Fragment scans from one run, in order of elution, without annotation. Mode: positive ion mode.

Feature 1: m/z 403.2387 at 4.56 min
mz 331.212 intens 100
mz 332.216 intens 17
mz 333.218 intens 2
mz 403.233 intens 70

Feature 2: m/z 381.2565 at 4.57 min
mz 59.056 intens 4
mz 84.086 intens 5
mz 85.070 intens 5
mz 86.103 intens 4
mz 91.060 intens 10
mz 93.077 intens 4
mz 95.092 intens 4
mz 103.081 intens 30
mz 105.036 intens 5
mz 107.090 intens 5
mz 110.079 intens 4
mz 117.074 intens 4
mz 119.091 intens 12
mz 121.104 intens 4
mz 129.076 intens 4
mz 131.075 intens 100
mz 132.080 intens 8
mz 143.089 intens 8
mz 157.107 intens 7
mz 159.085 intens 8
mz 161.102 intens 4
mz 175.148 intens 5
mz 177.095 intens 4
mz 185.100 intens 11
mz 185.136 intens 22
mz 186.143 intens 4
mz 195.119 intens 4
mz 203.116 intens 4
mz 203.146 intens 8
mz 213.129 intens 26
mz 214.135 intens 9
mz 231.141 intens 37
mz 232.144 intens 11
mz 249.150 intens 4
mz 259.108 intens 4
mz 287.109 intens 7

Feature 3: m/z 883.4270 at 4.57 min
mz 137.064 intens 3
mz 201.058 intens 3
mz 250.148 intens 8
mz 267.173 intens 5
mz 291.067 intens 3
mz 298.111 intens 5
mz 315.137 intens 14
mz 316.139 intens 3
mz 323.094 intens 71
mz 324.098 intens 14
mz 325.100 intens 2
mz 347.162 intens 2
mz 421.179 intens 2
mz 422.162 intens 14
mz 423.165 intens 3
mz 437.174 intens 4
mz 439.189 intens 48
mz 440.192 intens 13
mz 493.199 intens 10
mz 494.201 intens 3
mz 589.256 intens 21
mz 590.260 intens 7
mz 615.234 intens 5
mz 616.235 intens 2
mz 617.251 intens 100
mz 618.255 intens 42
mz 619.257 intens 8
mz 883.414 intens 10

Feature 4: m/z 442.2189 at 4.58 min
mz 72.087 intens 8
mz 86.103 intens 6
mz 105.075 intens 5
mz 107.090 intens 5
mz 137.065 intens 100
mz 138.068 intens 15
mz 145.032 intens 7
mz 145.106 intens 6
mz 147.121 intens 7
mz 151.079 intens 4
mz 177.059 intens 17
mz 179.074 intens 9
mz 187.152 intens 5
mz 197.135 intens 4
mz 201.059 intens 14
mz 206.121 intens 8
mz 223.153 intens 4
mz 250.147 intens 32
mz 251.148 intens 7
mz 256.063 intens 11
mz 263.071 intens 5
mz 267.173 intens 22
mz 291.067 intens 15
mz 292.077 intens 4
mz 296.103 intens 4
mz 298.110 intens 6
mz 299.110 intens 4
mz 315.139 intens 4
mz 323.095 intens 54
mz 324.098 intens 7
mz 375.232 intens 5
mz 378.102 intens 5
mz 422.162 intens 12
mz 423.165 intens 7
mz 439.190 intens 18
mz 440.193 intens 6

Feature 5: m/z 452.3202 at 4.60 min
mz 95.066 intens 4
mz 107.092 intens 5
mz 110.076 intens 50
mz 111.080 intens 5
mz 121.105 intens 5
mz 133.033 intens 7
mz 133.105 intens 4
mz 135.121 intens 6
mz 137.063 intens 23
mz 145.106 intens 8
mz 147.121 intens 9
mz 149.136 intens 4
mz 156.081 intens 41
mz 157.084 intens 5
mz 159.123 intens 10
mz 175.046 intens 4
mz 177.058 intens 4
mz 213.165 intens 4
mz 215.184 intens 4
mz 228.054 intens 4
mz 253.196 intens 9
mz 255.213 intens 5
mz 271.208 intens 6
mz 281.228 intens 5
mz 287.203 intens 7
mz 377.244 intens 5
mz 395.296 intens 9
mz 397.310 intens 8
mz 404.292 intens 7
mz 406.310 intens 22
mz 407.311 intens 10
mz 408.322 intens 5
mz 415.321 intens 5
mz 449.263 intens 5
mz 450.297 intens 15
mz 452.314 intens 100

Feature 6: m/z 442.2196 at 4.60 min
mz 81.076 intens 11
mz 111.058 intens 8
mz 119.089 intens 8
mz 120.085 intens 10
mz 121.110 intens 10
mz 124.080 intens 10
mz 126.026 intens 13
mz 126.099 intens 9
mz 130.093 intens 12
mz 131.075 intens 38
mz 133.104 intens 12
mz 137.064 intens 100
mz 138.066 intens 8
mz 147.120 intens 8
mz 149.063 intens 9
mz 157.105 intens 13
mz 159.120 intens 8
mz 171.120 intens 11
mz 177.059 intens 24
mz 201.062 intens 20
mz 201.132 intens 9
mz 206.121 intens 19
mz 250.146 intens 34
mz 251.150 intens 14
mz 256.138 intens 10
mz 267.172 intens 18
mz 291.071 intens 10
mz 323.094 intens 32
mz 324.098 intens 18
mz 375.240 intens 69
mz 378.099 intens 8
mz 422.164 intens 14
mz 423.168 intens 9
mz 439.192 intens 16
mz 439.320 intens 8
mz 440.259 intens 14

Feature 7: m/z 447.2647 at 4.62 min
mz 110.076 intens 4
mz 120.087 intens 2
mz 124.081 intens 4
mz 136.068 intens 3
mz 137.065 intens 2
mz 140.113 intens 4
mz 156.082 intens 2
mz 213.168 intens 2
mz 253.197 intens 3
mz 271.209 intens 2
mz 317.200 intens 2
mz 369.202 intens 2
mz 375.238 intens 100
mz 376.242 intens 24
mz 377.244 intens 2
mz 447.259 intens 94

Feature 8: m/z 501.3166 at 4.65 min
mz 86.103 intens 8
mz 98.102 intens 32
mz 99.104 intens 2
mz 116.076 intens 15
mz 120.087 intens 3
mz 132.086 intens 10
mz 134.101 intens 15
mz 208.066 intens 2
mz 209.136 intens 2
mz 217.174 intens 53
mz 218.177 intens 9
mz 229.160 intens 10
mz 245.169 intens 100
mz 246.172 intens 18
mz 273.164 intens 48
mz 274.166 intens 13
mz 337.253 intens 2
mz 345.148 intens 5
mz 462.270 intens 3
mz 463.276 intens 2

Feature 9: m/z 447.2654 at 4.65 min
mz 110.076 intens 5
mz 124.080 intens 3
mz 133.106 intens 2
mz 136.067 intens 3
mz 140.112 intens 5
mz 156.081 intens 2
mz 242.030 intens 2
mz 253.197 intens 3
mz 260.042 intens 4
mz 301.065 intens 2
mz 375.238 intens 100
mz 376.242 intens 20
mz 377.242 intens 3
mz 389.253 intens 3
mz 445.256 intens 3

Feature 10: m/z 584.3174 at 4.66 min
mz 70.072 intens 15
mz 86.102 intens 10
mz 110.074 intens 8
mz 116.075 intens 7
mz 120.085 intens 100
mz 121.089 intens 15
mz 137.064 intens 18
mz 138.096 intens 7
mz 156.083 intens 7
mz 167.075 intens 10
mz 181.101 intens 11
mz 182.085 intens 44
mz 195.011 intens 7
mz 251.180 intens 12
mz 259.110 intens 26
mz 277.158 intens 20
mz 279.176 intens 19
mz 295.168 intens 79
mz 296.170 intens 12
mz 305.154 intens 7
mz 323.164 intens 42
mz 324.164 intens 9
mz 398.244 intens 7
mz 424.225 intens 65
mz 425.232 intens 15
mz 426.240 intens 16
mz 427.239 intens 9
mz 452.220 intens 52
mz 453.224 intens 17
mz 470.232 intens 69
mz 471.236 intens 17
mz 521.280 intens 10
mz 567.284 intens 12
mz 581.360 intens 22
mz 582.286 intens 7
mz 582.359 intens 17

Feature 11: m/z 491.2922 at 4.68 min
mz 86.100 intens 1
mz 126.027 intens 2
mz 133.107 intens 2
mz 155.089 intens 2
mz 159.121 intens 2
mz 187.151 intens 2
mz 199.151 intens 2
mz 209.137 intens 3
mz 227.143 intens 1
mz 333.186 intens 2
mz 351.187 intens 3
mz 351.233 intens 1
mz 361.221 intens 2
mz 369.200 intens 2
mz 387.205 intens 1
mz 419.264 intens 70
mz 420.268 intens 15
mz 421.269 intens 3
mz 476.249 intens 1
mz 489.254 intens 2
mz 491.285 intens 100

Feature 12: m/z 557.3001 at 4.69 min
mz 85.034 intens 21
mz 116.076 intens 8
mz 119.091 intens 9
mz 126.027 intens 35
mz 131.089 intens 8
mz 133.092 intens 15
mz 137.064 intens 17
mz 144.106 intens 24
mz 145.106 intens 12
mz 148.009 intens 100
mz 161.100 intens 10
mz 162.119 intens 7
mz 187.117 intens 11
mz 192.105 intens 39
mz 229.159 intens 7
mz 235.151 intens 7
mz 250.149 intens 11
mz 253.163 intens 11
mz 267.176 intens 12
mz 271.172 intens 12
mz 288.197 intens 23
mz 289.194 intens 7
mz 305.188 intens 22
mz 333.185 intens 8
mz 372.218 intens 12
mz 373.202 intens 25
mz 396.186 intens 23
mz 428.209 intens 12
mz 431.294 intens 19
mz 432.278 intens 99
mz 433.282 intens 34
mz 498.215 intens 44
mz 499.219 intens 14
mz 536.238 intens 12
mz 554.247 intens 80
mz 555.252 intens 38

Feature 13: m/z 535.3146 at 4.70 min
mz 85.034 intens 14
mz 107.091 intens 4
mz 109.106 intens 3
mz 119.091 intens 3
mz 121.106 intens 11
mz 125.101 intens 3
mz 126.027 intens 42
mz 133.105 intens 8
mz 135.122 intens 7
mz 137.101 intens 8
mz 144.107 intens 17
mz 145.107 intens 4
mz 147.121 intens 8
mz 148.008 intens 4
mz 149.101 intens 4
mz 151.116 intens 5
mz 153.095 intens 3
mz 162.117 intens 5
mz 165.132 intens 3
mz 203.182 intens 3
mz 213.168 intens 9
mz 221.194 intens 5
mz 231.178 intens 8
mz 249.188 intens 40
mz 250.192 intens 8
mz 333.209 intens 5
mz 351.219 intens 7
mz 356.190 intens 5
mz 374.202 intens 8
mz 409.308 intens 18
mz 410.293 intens 100
mz 411.296 intens 29
mz 412.299 intens 4
mz 462.269 intens 4
mz 476.234 intens 3
mz 484.250 intens 3

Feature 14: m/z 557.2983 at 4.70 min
mz 85.034 intens 8
mz 86.102 intens 5
mz 105.074 intens 4
mz 116.077 intens 7
mz 126.027 intens 13
mz 133.106 intens 4
mz 137.065 intens 7
mz 144.107 intens 17
mz 145.107 intens 6
mz 147.122 intens 4
mz 148.008 intens 77
mz 150.004 intens 4
mz 159.123 intens 5
mz 169.104 intens 4
mz 187.116 intens 4
mz 192.106 intens 100
mz 229.157 intens 7
mz 267.175 intens 6
mz 288.197 intens 13
mz 305.189 intens 38
mz 333.184 intens 14
mz 372.218 intens 8
mz 373.203 intens 29
mz 374.205 intens 6
mz 396.185 intens 17
mz 397.186 intens 5
mz 428.210 intens 11
mz 429.210 intens 4
mz 431.292 intens 8
mz 432.278 intens 35
mz 433.280 intens 12
mz 498.214 intens 28
mz 499.217 intens 9
mz 536.240 intens 9
mz 554.248 intens 68
mz 555.252 intens 33

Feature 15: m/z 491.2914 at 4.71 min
mz 133.108 intens 2
mz 135.121 intens 1
mz 137.065 intens 2
mz 147.122 intens 2
mz 157.104 intens 2
mz 165.058 intens 2
mz 173.136 intens 1
mz 209.135 intens 3
mz 215.076 intens 2
mz 258.187 intens 2
mz 287.167 intens 4
mz 290.149 intens 2
mz 304.194 intens 2
mz 351.187 intens 2
mz 361.217 intens 1
mz 367.133 intens 8
mz 368.137 intens 4
mz 369.200 intens 2
mz 412.287 intens 2
mz 419.264 intens 65
mz 420.267 intens 14
mz 421.273 intens 2
mz 430.289 intens 1
mz 433.276 intens 2
mz 491.284 intens 100

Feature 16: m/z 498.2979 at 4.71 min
mz 84.086 intens 15
mz 107.090 intens 16
mz 109.107 intens 16
mz 119.090 intens 15
mz 121.105 intens 20
mz 126.026 intens 92
mz 135.122 intens 19
mz 145.106 intens 22
mz 159.122 intens 21
mz 161.139 intens 21
mz 169.102 intens 17
mz 199.152 intens 32
mz 201.167 intens 17
mz 208.068 intens 50
mz 209.134 intens 28
mz 211.150 intens 24
mz 213.166 intens 18
mz 215.183 intens 16
mz 217.171 intens 23
mz 225.166 intens 16
mz 227.148 intens 38
mz 227.184 intens 23
mz 229.162 intens 23
mz 245.168 intens 31
mz 302.147 intens 17
mz 319.244 intens 26
mz 337.256 intens 62
mz 338.256 intens 18
mz 339.272 intens 41
mz 349.171 intens 16
mz 462.269 intens 100
mz 463.272 intens 24
mz 464.284 intens 60
mz 465.289 intens 19
mz 495.262 intens 52
mz 496.263 intens 37

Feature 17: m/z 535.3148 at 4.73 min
mz 85.034 intens 7
mz 93.075 intens 2
mz 95.091 intens 2
mz 119.089 intens 3
mz 121.106 intens 6
mz 126.027 intens 22
mz 133.106 intens 3
mz 135.122 intens 3
mz 137.065 intens 1
mz 137.101 intens 4
mz 144.106 intens 9
mz 145.108 intens 2
mz 147.122 intens 5
mz 148.009 intens 2
mz 149.099 intens 2
mz 162.117 intens 2
mz 203.183 intens 3
mz 213.166 intens 3
mz 221.193 intens 2
mz 231.177 intens 5
mz 249.188 intens 21
mz 250.191 intens 3
mz 333.209 intens 2
mz 337.254 intens 2
mz 351.220 intens 4
mz 356.193 intens 2
mz 374.203 intens 4
mz 409.309 intens 9
mz 410.293 intens 50
mz 411.297 intens 14
mz 412.298 intens 2
mz 462.270 intens 2
mz 463.288 intens 16
mz 464.291 intens 4
mz 533.305 intens 2
mz 535.307 intens 100

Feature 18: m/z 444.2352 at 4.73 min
mz 72.087 intens 4
mz 95.091 intens 3
mz 107.090 intens 3
mz 109.107 intens 3
mz 110.075 intens 4
mz 133.104 intens 3
mz 135.121 intens 7
mz 137.064 intens 100
mz 138.068 intens 8
mz 145.106 intens 3
mz 149.139 intens 2
mz 151.081 intens 3
mz 151.117 intens 3
mz 161.137 intens 3
mz 171.121 intens 3
mz 177.058 intens 3
mz 179.072 intens 5
mz 219.068 intens 4
mz 243.215 intens 27
mz 244.217 intens 6
mz 250.148 intens 27
mz 251.150 intens 5
mz 266.167 intens 3
mz 267.174 intens 15
mz 271.206 intens 3
mz 285.114 intens 6
mz 289.219 intens 4
mz 305.141 intens 5
mz 317.216 intens 3
mz 327.126 intens 3
mz 375.236 intens 10
mz 398.199 intens 6
mz 415.226 intens 8
mz 426.196 intens 5
mz 442.239 intens 3
mz 444.232 intens 4

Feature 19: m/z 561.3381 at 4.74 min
mz 86.102 intens 4
mz 116.075 intens 7
mz 132.085 intens 4
mz 148.010 intens 3
mz 177.057 intens 4
mz 192.106 intens 100
mz 193.110 intens 11
mz 229.160 intens 7
mz 305.188 intens 41
mz 306.192 intens 8
mz 333.184 intens 18
mz 334.190 intens 3
mz 558.294 intens 3
mz 559.296 intens 5

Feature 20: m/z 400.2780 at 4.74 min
mz 79.061 intens 13
mz 85.034 intens 100
mz 91.059 intens 14
mz 93.075 intens 13
mz 95.091 intens 20
mz 97.069 intens 8
mz 105.075 intens 9
mz 107.091 intens 16
mz 109.107 intens 16
mz 117.073 intens 10
mz 119.091 intens 27
mz 121.106 intens 14
mz 123.085 intens 13
mz 131.054 intens 33
mz 133.107 intens 14
mz 135.086 intens 14
mz 137.067 intens 13
mz 137.101 intens 31
mz 143.089 intens 14
mz 144.106 intens 42
mz 145.107 intens 15
mz 147.123 intens 9
mz 149.101 intens 10
mz 159.119 intens 9
mz 161.137 intens 18
mz 175.153 intens 51
mz 185.137 intens 39
mz 193.164 intens 10
mz 203.146 intens 55
mz 221.158 intens 87
mz 222.161 intens 12
mz 239.168 intens 8
mz 323.188 intens 11
mz 329.198 intens 10
mz 331.213 intens 48
mz 398.259 intens 12

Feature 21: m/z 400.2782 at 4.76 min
mz 81.074 intens 12
mz 85.035 intens 100
mz 95.092 intens 17
mz 105.075 intens 15
mz 109.105 intens 12
mz 119.090 intens 34
mz 121.106 intens 28
mz 123.086 intens 19
mz 125.102 intens 15
mz 131.054 intens 22
mz 131.090 intens 14
mz 132.057 intens 14
mz 133.106 intens 13
mz 135.084 intens 17
mz 137.065 intens 11
mz 137.100 intens 36
mz 144.105 intens 38
mz 147.121 intens 17
mz 155.112 intens 12
mz 159.119 intens 14
mz 161.136 intens 18
mz 175.117 intens 13
mz 175.152 intens 32
mz 185.136 intens 38
mz 193.163 intens 13
mz 203.148 intens 39
mz 221.156 intens 73
mz 222.162 intens 15
mz 323.188 intens 16
mz 331.211 intens 35
mz 348.288 intens 11
mz 365.321 intens 12
mz 366.303 intens 17
mz 383.333 intens 22
mz 384.320 intens 15
mz 398.261 intens 14

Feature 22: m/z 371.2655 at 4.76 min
mz 95.092 intens 24
mz 107.091 intens 16
mz 109.110 intens 16
mz 119.091 intens 30
mz 121.106 intens 34
mz 131.091 intens 29
mz 133.106 intens 45
mz 135.122 intens 23
mz 143.091 intens 29
mz 145.106 intens 47
mz 147.121 intens 34
mz 149.102 intens 15
mz 151.116 intens 15
mz 155.088 intens 17
mz 157.104 intens 41
mz 159.122 intens 47
mz 161.137 intens 46
mz 169.112 intens 15
mz 171.121 intens 15
mz 173.138 intens 18
mz 185.138 intens 30
mz 197.139 intens 36
mz 199.149 intens 16
mz 211.152 intens 31
mz 213.166 intens 23
mz 225.169 intens 22
mz 237.165 intens 17
mz 239.183 intens 17
mz 245.157 intens 17
mz 247.175 intens 17
mz 259.172 intens 26
mz 335.239 intens 25
mz 353.252 intens 83
mz 354.260 intens 19
mz 355.268 intens 37
mz 371.261 intens 100

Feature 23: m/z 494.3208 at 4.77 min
mz 125.101 intens 12
mz 134.066 intens 12
mz 135.119 intens 12
mz 136.082 intens 23
mz 157.070 intens 14
mz 159.086 intens 12
mz 159.122 intens 10
mz 161.064 intens 15
mz 165.059 intens 21
mz 171.084 intens 10
mz 174.095 intens 24
mz 182.084 intens 14
mz 186.155 intens 10
mz 192.105 intens 10
mz 203.075 intens 16
mz 241.163 intens 11
mz 245.157 intens 67
mz 246.159 intens 16
mz 258.190 intens 74
mz 259.191 intens 17
mz 277.219 intens 21
mz 287.168 intens 100
mz 288.171 intens 24
mz 304.195 intens 36
mz 305.194 intens 13
mz 312.198 intens 66
mz 313.189 intens 23
mz 330.210 intens 41
mz 376.217 intens 23
mz 394.276 intens 14
mz 395.262 intens 16
mz 412.286 intens 14
mz 419.263 intens 34
mz 430.296 intens 17
mz 491.286 intens 44
mz 492.294 intens 22

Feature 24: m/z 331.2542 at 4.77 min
mz 79.062 intens 9
mz 81.077 intens 9
mz 91.060 intens 9
mz 93.076 intens 26
mz 95.090 intens 25
mz 97.072 intens 14
mz 97.108 intens 8
mz 105.075 intens 10
mz 107.091 intens 30
mz 109.106 intens 21
mz 110.075 intens 8
mz 119.091 intens 11
mz 121.105 intens 25
mz 123.120 intens 15
mz 130.076 intens 9
mz 131.090 intens 12
mz 133.105 intens 19
mz 135.122 intens 46
mz 137.062 intens 9
mz 139.117 intens 16
mz 145.107 intens 14
mz 147.119 intens 18
mz 149.135 intens 12
mz 151.082 intens 10
mz 151.116 intens 9
mz 161.136 intens 12
mz 185.134 intens 8
mz 209.110 intens 10
mz 270.054 intens 26
mz 273.126 intens 8
mz 277.215 intens 14
mz 284.144 intens 9
mz 286.052 intens 13
mz 287.059 intens 16
mz 315.054 intens 100
mz 316.060 intens 46

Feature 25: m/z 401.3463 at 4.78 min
mz 72.087 intens 23
mz 85.034 intens 13
mz 95.091 intens 18
mz 98.066 intens 8
mz 107.091 intens 7
mz 109.107 intens 19
mz 119.091 intens 8
mz 121.106 intens 5
mz 123.086 intens 6
mz 133.106 intens 8
mz 135.121 intens 8
mz 141.097 intens 6
mz 147.123 intens 5
mz 155.110 intens 6
mz 161.136 intens 7
mz 171.122 intens 5
mz 175.154 intens 6
mz 221.159 intens 6
mz 226.184 intens 11
mz 231.215 intens 6
mz 241.197 intens 7
mz 242.177 intens 21
mz 249.226 intens 6
mz 259.206 intens 13
mz 267.236 intens 21
mz 320.294 intens 6
mz 331.211 intens 17
mz 348.293 intens 50
mz 349.297 intens 9
mz 365.319 intens 31
mz 366.304 intens 97
mz 367.308 intens 26
mz 383.329 intens 84
mz 384.317 intens 37
mz 385.318 intens 8
mz 401.342 intens 100

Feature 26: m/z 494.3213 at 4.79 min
mz 109.106 intens 10
mz 133.071 intens 9
mz 133.106 intens 8
mz 134.065 intens 16
mz 135.121 intens 10
mz 136.080 intens 16
mz 147.120 intens 9
mz 151.117 intens 11
mz 157.069 intens 8
mz 159.084 intens 8
mz 159.121 intens 9
mz 161.065 intens 13
mz 165.059 intens 18
mz 174.097 intens 15
mz 182.086 intens 8
mz 186.153 intens 24
mz 203.075 intens 12
mz 245.158 intens 33
mz 258.190 intens 28
mz 277.220 intens 9
mz 287.168 intens 50
mz 288.171 intens 8
mz 304.194 intens 11
mz 312.199 intens 100
mz 313.186 intens 37
mz 314.188 intens 12
mz 330.209 intens 61
mz 331.213 intens 10
mz 376.214 intens 31
mz 394.275 intens 8
mz 395.263 intens 9
mz 412.287 intens 14
mz 419.263 intens 13
mz 430.294 intens 9
mz 491.286 intens 16
mz 492.294 intens 10

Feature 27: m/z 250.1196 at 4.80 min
mz 91.061 intens 3
mz 105.075 intens 3
mz 109.057 intens 3
mz 119.089 intens 7
mz 134.051 intens 49
mz 147.122 intens 3
mz 152.061 intens 7
mz 165.029 intens 12
mz 177.088 intens 3
mz 182.053 intens 100
mz 183.055 intens 7
mz 184.048 intens 3
mz 194.053 intens 5

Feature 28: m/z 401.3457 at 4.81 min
mz 72.087 intens 33
mz 81.074 intens 21
mz 93.074 intens 11
mz 95.090 intens 27
mz 98.066 intens 10
mz 107.091 intens 10
mz 109.107 intens 18
mz 119.090 intens 13
mz 123.086 intens 13
mz 131.091 intens 11
mz 133.105 intens 14
mz 137.065 intens 11
mz 147.122 intens 10
mz 161.136 intens 11
mz 163.152 intens 13
mz 221.157 intens 10
mz 226.184 intens 13
mz 227.183 intens 12
mz 228.164 intens 35
mz 231.214 intens 12
mz 242.177 intens 19
mz 245.189 intens 15
mz 249.224 intens 11
mz 259.208 intens 11
mz 267.236 intens 17
mz 331.212 intens 20
mz 348.293 intens 46
mz 349.300 intens 12
mz 364.285 intens 12
mz 365.318 intens 32
mz 366.302 intens 100
mz 367.309 intens 29
mz 381.310 intens 12
mz 383.329 intens 81
mz 384.318 intens 39
mz 385.316 intens 11

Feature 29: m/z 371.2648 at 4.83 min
mz 95.091 intens 6
mz 105.075 intens 14
mz 107.090 intens 18
mz 119.090 intens 12
mz 121.106 intens 9
mz 131.090 intens 12
mz 133.107 intens 13
mz 135.122 intens 11
mz 145.106 intens 19
mz 147.122 intens 15
mz 157.106 intens 9
mz 159.121 intens 16
mz 161.136 intens 6
mz 171.120 intens 6
mz 173.138 intens 7
mz 185.137 intens 11
mz 187.153 intens 10
mz 199.154 intens 10
mz 200.204 intens 6
mz 201.168 intens 6
mz 211.153 intens 8
mz 213.167 intens 23
mz 215.182 intens 7
mz 227.184 intens 13
mz 239.184 intens 6
mz 241.199 intens 12
mz 245.158 intens 12
mz 247.172 intens 16
mz 254.206 intens 8
mz 255.215 intens 6
mz 259.171 intens 7
mz 261.188 intens 8
mz 353.248 intens 7
mz 355.265 intens 93
mz 356.271 intens 12
mz 369.227 intens 100

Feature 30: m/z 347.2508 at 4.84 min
mz 79.061 intens 8
mz 81.076 intens 15
mz 93.076 intens 13
mz 95.091 intens 23
mz 105.075 intens 9
mz 107.091 intens 15
mz 109.107 intens 20
mz 119.090 intens 9
mz 121.106 intens 23
mz 123.122 intens 11
mz 125.101 intens 6
mz 131.090 intens 8
mz 133.106 intens 17
mz 135.121 intens 15
mz 137.101 intens 7
mz 139.117 intens 9
mz 145.106 intens 15
mz 147.122 intens 19
mz 149.100 intens 12
mz 149.137 intens 8
mz 153.096 intens 7
mz 155.111 intens 8
mz 159.121 intens 13
mz 161.137 intens 8
mz 163.116 intens 10
mz 171.120 intens 6
mz 173.134 intens 10
mz 177.132 intens 9
mz 229.199 intens 7
mz 247.210 intens 16
mz 257.194 intens 9
mz 265.220 intens 19
mz 275.204 intens 52
mz 276.207 intens 8
mz 293.214 intens 100
mz 294.217 intens 11

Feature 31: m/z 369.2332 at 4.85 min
mz 91.059 intens 6
mz 93.075 intens 9
mz 95.091 intens 6
mz 105.075 intens 14
mz 107.092 intens 12
mz 109.106 intens 9
mz 119.091 intens 16
mz 121.107 intens 9
mz 133.104 intens 16
mz 135.120 intens 7
mz 143.090 intens 7
mz 145.105 intens 16
mz 147.120 intens 9
mz 157.105 intens 12
mz 159.121 intens 22
mz 161.137 intens 12
mz 171.123 intens 8
mz 173.134 intens 7
mz 183.121 intens 6
mz 185.137 intens 11
mz 187.151 intens 6
mz 199.152 intens 16
mz 201.168 intens 6
mz 207.142 intens 5
mz 211.150 intens 10
mz 213.169 intens 19
mz 227.183 intens 9
mz 229.163 intens 6
mz 239.183 intens 9
mz 245.155 intens 8
mz 247.170 intens 11
mz 254.208 intens 9
mz 255.217 intens 5
mz 261.189 intens 9
mz 355.266 intens 72
mz 369.228 intens 100

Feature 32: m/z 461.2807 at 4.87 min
mz 389.254 intens 94
mz 390.257 intens 22
mz 391.259 intens 2
mz 461.275 intens 100

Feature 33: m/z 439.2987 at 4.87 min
mz 85.034 intens 29
mz 103.082 intens 23
mz 110.079 intens 3
mz 117.095 intens 4
mz 121.106 intens 3
mz 123.049 intens 63
mz 124.051 intens 6
mz 131.075 intens 100
mz 132.079 intens 4
mz 137.064 intens 11
mz 144.107 intens 9
mz 147.049 intens 3
mz 149.064 intens 5
mz 149.139 intens 3
mz 157.104 intens 3
mz 159.122 intens 3
mz 161.138 intens 3
mz 163.081 intens 8
mz 177.092 intens 3
mz 191.111 intens 3
mz 231.117 intens 11
mz 249.190 intens 14
mz 254.206 intens 4
mz 277.183 intens 51
mz 278.184 intens 7
mz 295.201 intens 3
mz 311.140 intens 3
mz 315.162 intens 3
mz 379.215 intens 15
mz 380.219 intens 5
mz 382.315 intens 3
mz 401.240 intens 3
mz 419.249 intens 6
mz 420.250 intens 3
mz 437.253 intens 7
mz 439.293 intens 18

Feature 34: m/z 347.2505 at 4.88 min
mz 79.061 intens 17
mz 81.077 intens 21
mz 93.076 intens 16
mz 95.091 intens 35
mz 97.106 intens 16
mz 105.076 intens 20
mz 107.091 intens 22
mz 109.106 intens 37
mz 119.090 intens 23
mz 121.106 intens 31
mz 123.122 intens 15
mz 131.090 intens 29
mz 133.106 intens 34
mz 135.085 intens 13
mz 135.121 intens 17
mz 137.100 intens 10
mz 145.105 intens 25
mz 147.122 intens 17
mz 149.102 intens 17
mz 149.136 intens 10
mz 155.112 intens 10
mz 157.106 intens 16
mz 159.121 intens 19
mz 161.136 intens 10
mz 173.136 intens 24
mz 187.138 intens 12
mz 189.096 intens 11
mz 229.201 intens 12
mz 247.211 intens 18
mz 265.162 intens 11
mz 265.221 intens 21
mz 275.204 intens 71
mz 276.206 intens 10
mz 283.172 intens 19
mz 293.216 intens 100
mz 294.220 intens 14

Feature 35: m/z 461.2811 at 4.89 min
mz 389.254 intens 100
mz 390.257 intens 23
mz 391.259 intens 3
mz 461.275 intens 94

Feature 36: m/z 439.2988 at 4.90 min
mz 59.057 intens 3
mz 85.034 intens 5
mz 85.071 intens 5
mz 103.081 intens 22
mz 104.084 intens 2
mz 107.090 intens 2
mz 109.106 intens 2
mz 117.096 intens 4
mz 119.092 intens 2
mz 121.106 intens 2
mz 123.048 intens 11
mz 131.075 intens 100
mz 132.078 intens 7
mz 135.122 intens 3
mz 137.065 intens 44
mz 138.067 intens 3
mz 144.045 intens 2
mz 151.080 intens 3
mz 161.067 intens 2
mz 161.136 intens 2
mz 171.114 intens 2
mz 177.060 intens 3
mz 231.115 intens 5
mz 247.124 intens 3
mz 250.148 intens 5
mz 267.176 intens 6
mz 277.184 intens 7
mz 278.187 intens 3
mz 308.070 intens 17
mz 309.077 intens 3
mz 325.110 intens 3
mz 351.089 intens 12
mz 352.093 intens 3
mz 382.321 intens 3
mz 422.161 intens 3
mz 437.252 intens 4

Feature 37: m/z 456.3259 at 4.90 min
mz 103.081 intens 7
mz 131.075 intens 35
mz 132.079 intens 2
mz 351.187 intens 2
mz 369.198 intens 2
mz 389.253 intens 100

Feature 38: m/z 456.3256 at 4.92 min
mz 103.081 intens 8
mz 131.075 intens 31
mz 132.078 intens 3
mz 351.185 intens 4
mz 389.253 intens 100

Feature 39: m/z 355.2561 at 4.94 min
mz 81.076 intens 30
mz 91.061 intens 18
mz 93.075 intens 37
mz 95.092 intens 46
mz 105.076 intens 51
mz 107.091 intens 34
mz 109.106 intens 19
mz 119.090 intens 27
mz 120.091 intens 19
mz 131.091 intens 53
mz 133.106 intens 59
mz 137.102 intens 21
mz 143.091 intens 28
mz 145.106 intens 84
mz 147.120 intens 49
mz 149.135 intens 17
mz 153.096 intens 18
mz 157.106 intens 27
mz 159.122 intens 67
mz 160.125 intens 22
mz 161.136 intens 28
mz 171.121 intens 46
mz 183.119 intens 22
mz 185.139 intens 32
mz 187.150 intens 24
mz 199.155 intens 39
mz 200.203 intens 81
mz 211.151 intens 26
mz 213.168 intens 49
mz 227.182 intens 28
mz 241.196 intens 18
mz 259.174 intens 18
mz 261.186 intens 17
mz 273.191 intens 29
mz 299.198 intens 31
mz 353.235 intens 100

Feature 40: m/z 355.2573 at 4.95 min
mz 81.076 intens 10
mz 95.091 intens 13
mz 105.075 intens 17
mz 107.092 intens 12
mz 109.105 intens 8
mz 117.075 intens 8
mz 119.089 intens 12
mz 121.106 intens 10
mz 131.090 intens 9
mz 133.106 intens 17
mz 145.106 intens 31
mz 147.119 intens 24
mz 149.137 intens 9
mz 157.106 intens 20
mz 159.121 intens 40
mz 171.122 intens 13
mz 173.139 intens 9
mz 175.154 intens 10
mz 181.130 intens 9
mz 185.137 intens 9
mz 187.152 intens 9
mz 189.132 intens 9
mz 189.166 intens 9
mz 197.138 intens 8
mz 199.154 intens 19
mz 200.206 intens 32
mz 213.167 intens 14
mz 225.169 intens 9
mz 227.148 intens 9
mz 237.162 intens 8
mz 245.157 intens 10
mz 247.173 intens 8
mz 259.175 intens 9
mz 299.204 intens 10
mz 353.236 intens 71
mz 355.252 intens 100

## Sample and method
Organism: Mus musculus
MS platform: impact
Run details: health: Chagas disease (infected); method: LC-MS C18 positive ESI, maXis Impact; material: feces; time: day 10 post-infection; latitude and longitude as deposited: 32.84 N, 117.26 W; treatment: Trypanosoma cruzi infection (CL+Luc); infection phase: post; extract: 50% methanol
Keywords: Chagas, fecal, Trypanosoma cruzi
Accession: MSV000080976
